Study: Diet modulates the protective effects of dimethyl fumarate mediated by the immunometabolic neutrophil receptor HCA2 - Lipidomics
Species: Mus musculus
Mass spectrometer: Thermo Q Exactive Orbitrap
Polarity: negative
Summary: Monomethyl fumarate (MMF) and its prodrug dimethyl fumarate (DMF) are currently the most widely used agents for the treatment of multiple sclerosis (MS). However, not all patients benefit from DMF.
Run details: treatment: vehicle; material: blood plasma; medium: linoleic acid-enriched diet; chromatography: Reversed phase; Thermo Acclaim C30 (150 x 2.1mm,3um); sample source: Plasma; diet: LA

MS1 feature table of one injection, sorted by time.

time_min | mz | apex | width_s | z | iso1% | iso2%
5.23 | 677.488 | 2.8e5 | 8 | 1 | 37 | -
5.23 | 1005.633 | 1.8e5 | 10 | 1 | 84 | -
5.23 | 709.516 | 1.0e5 | 11 | 1 | 51 | -
5.23 | 649.493 | 7.8e4 | 10 | 1 | 38 | -
5.23 | 937.584 | 7.2e4 | 5 | 1 | 57 | -
5.23 | 449.364 | 6.6e4 | 14 | - | - | -
5.23 | 1029.595 | 5.5e4 | 5 | - | - | -
5.23 | 1023.625 | 5.0e4 | 7 | - | - | -
5.23 | 911.570 | 4.6e4 | 10 | 1 | 72 | -
5.23 | 550.353 | 4.4e4 | 10 | - | - | -
5.23 | 748.521 | 4.3e4 | 11 | - | - | -
5.23 | 632.476 | 4.2e4 | 9 | - | - | -
5.27 | 576.345 | 3.2e5 | 11 | 1 | 32 | -
5.27 | 1311.675 | 1.9e5 | 10 | 1 | 57 | -
5.27 | 1215.688 | 1.1e5 | 11 | 1 | 80 | 37
5.27 | 644.333 | 9.5e4 | 11 | 1 | 38 | -
5.27 | 712.321 | 9.4e4 | 11 | 1 | 33 | -
5.27 | 547.958 | 7.0e4 | 31 | - | - | -
5.27 | 566.316 | 5.8e4 | 11 | - | - | -
5.27 | 848.295 | 5.4e4 | 11 | - | - | -
5.27 | 576.431 | 5.3e4 | 8 | - | - | -
5.27 | 822.561 | 4.9e4 | 8 | - | - | -
5.27 | 916.283 | 4.4e4 | 14 | - | - | -
5.30 | 467.321 | 6.9e5 | 8 | 1 | 32 | -
5.30 | 722.506 | 4.7e5 | 13 | 1 | 51 | 12
5.30 | 780.307 | 7.4e4 | 11 | 1 | 42 | -
5.30 | 535.309 | 6.8e4 | 8 | - | - | -
5.30 | 632.926 | 6.2e4 | 25 | - | - | -
5.30 | 620.371 | 4.6e4 | 14 | 1 | 58 | -
5.34 | 676.502 | 6.8e5 | 10 | 1 | 37 | 7
5.34 | 479.321 | 4.2e5 | 10 | 1 | 36 | 5
5.34 | 534.373 | 3.4e5 | 13 | 1 | 37 | -
5.34 | 566.364 | 2.1e5 | 14 | 1 | 38 | -
5.34 | 712.480 | 1.4e5 | 8 | 1 | 33 | 38
5.34 | 608.432 | 1.1e5 | 12 | 1 | 27 | -
5.34 | 720.520 | 8.5e4 | 19 | 1 | 48 | -
5.34 | 790.494 | 8.5e4 | 14 | 1 | 48 | -
5.34 | 602.361 | 7.5e4 | 13 | - | - | -
5.34 | 766.535 | 7.3e4 | 8 | 1 | 34 | -
5.34 | 451.381 | 6.4e4 | 26 | - | - | -
5.34 | 592.379 | 5.0e4 | 13 | - | - | -
5.34 | 547.309 | 5.0e4 | 10 | - | - | -
5.34 | 620.458 | 4.7e4 | 11 | - | - | -
5.34 | 871.477 | 4.5e4 | 16 | - | - | -
5.36 | 1506.820 | 1.0e5 | 10 | 1 | 106 | 50
5.36 | 707.501 | 9.1e4 | 10 | - | - | -
5.36 | 548.410 | 8.9e4 | 14 | - | - | -
5.36 | 472.348 | 8.0e4 | 13 | - | - | -
5.36 | 610.411 | 7.5e4 | 14 | 1 | 26 | -
5.36 | 518.363 | 7.4e4 | 10 | - | - | -
5.36 | 1328.738 | 6.9e4 | 8 | 1 | 64 | -
5.36 | 550.389 | 4.7e4 | 10 | 1 | 52 | -
5.40 | 492.348 | 2.5e5 | 10 | 1 | 29 | -
5.40 | 522.394 | 2.1e5 | 13 | 1 | 28 | -
5.40 | 582.416 | 1.8e5 | 13 | 1 | 31 | 7
5.40 | 689.443 | 7.7e4 | 10 | 1 | 32 | -
5.40 | 647.479 | 5.5e4 | 12 | 1 | 43 | -
5.44 | 509.332 | 2.3e5 | 10 | 1 | 33 | -
5.44 | 1360.764 | 1.3e5 | 9 | 1 | 77 | 34
5.44 | 422.308 | 9.4e4 | 8 | 1 | 37 | -
5.44 | 1233.701 | 4.8e4 | 7 | 1 | 51 | 37
5.44 | 446.333 | 4.6e4 | 10 | - | - | -
5.47 | 588.899 | 8.7e4 | 31 | 1 | 14 | -
5.47 | 520.379 | 5.0e4 | 10 | 1 | 24 | -
5.50 | 480.311 | 9.2e4 | 10 | 1 | 26 | -
5.50 | 501.396 | 6.4e4 | 18 | 1 | 35 | -
5.50 | 720.462 | 4.1e4 | 10 | 1 | 45 | -
5.52 | 494.364 | 2.5e5 | 10 | 1 | 27 | 5
5.52 | 706.514 | 1.9e5 | 11 | 1 | 41 | -
5.52 | 698.480 | 8.7e4 | 10 | 1 | 42 | 11
5.52 | 463.323 | 4.7e4 | 10 | - | - | -
5.55 | 660.508 | 2.5e5 | 11 | 1 | 40 | 10
5.55 | 696.485 | 6.6e4 | 9 | 1 | 46 | -
5.55 | 750.540 | 5.1e4 | 11 | - | - | -
5.58 | 427.323 | 8.5e4 | 8 | - | - | -
5.58 | 788.548 | 5.3e4 | 9 | 1 | 39 | -
5.62 | 734.506 | 3.9e5 | 12 | 1 | 44 | -
5.62 | 1277.725 | 3.6e5 | 8 | 1 | 69 | 31
5.62 | 1345.711 | 1.1e5 | 8 | - | - | -
5.62 | 520.911 | 8.0e4 | 31 | - | - | -
5.62 | 1232.722 | 7.6e4 | 8 | - | - | -
5.62 | 802.494 | 6.3e4 | 10 | - | - | -
5.69 | 673.394 | 8.7e5 | 6 | 1 | 41 | -
5.69 | 830.524 | 4.1e5 | 14 | - | - | -
5.69 | 895.466 | 3.0e5 | 18 | - | - | -
5.72 | 493.336 | 9.9e5 | 11 | - | - | -
5.72 | 759.491 | 7.1e5 | 14 | 1 | 39 | -
5.72 | 827.479 | 3.9e5 | 14 | - | - | -
5.72 | 553.448 | 3.6e5 | 16 | - | - | -
5.72 | 378.154 | 2.0e5 | 18 | - | - | -
5.72 | 534.372 | 1.9e5 | 16 | - | - | -
5.72 | 1052.497 | 1.8e5 | 14 | - | - | -
5.77 | 848.534 | 1.0e6 | 11 | 1 | 42 | -
5.77 | 794.478 | 9.1e5 | 11 | 1 | 37 | -
5.77 | 1076.458 | 9.0e5 | 14 | 1 | 43 | -
5.77 | 590.447 | 6.1e5 | 22 | 1 | 45 | -
5.77 | 453.395 | 4.4e5 | 11 | - | - | -
5.77 | 1144.444 | 4.4e5 | 11 | - | - | -
5.77 | 572.436 | 4.1e5 | 14 | - | - | -
5.77 | 293.176 | 3.8e5 | 14 | - | - | -
